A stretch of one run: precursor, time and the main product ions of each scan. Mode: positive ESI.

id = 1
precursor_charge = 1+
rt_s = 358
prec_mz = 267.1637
137.053;15
179.063;6
250.137;77
251.140;12
267.164;100

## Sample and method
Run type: pooled QC
Method: HILIC, positive mode, MS/MS, Q-TOF
Title: Metabolomics Workbench ST000327 - GNPS - Primary metabolites at different points along dog gastrointestinal tract (HILIC chromatography)
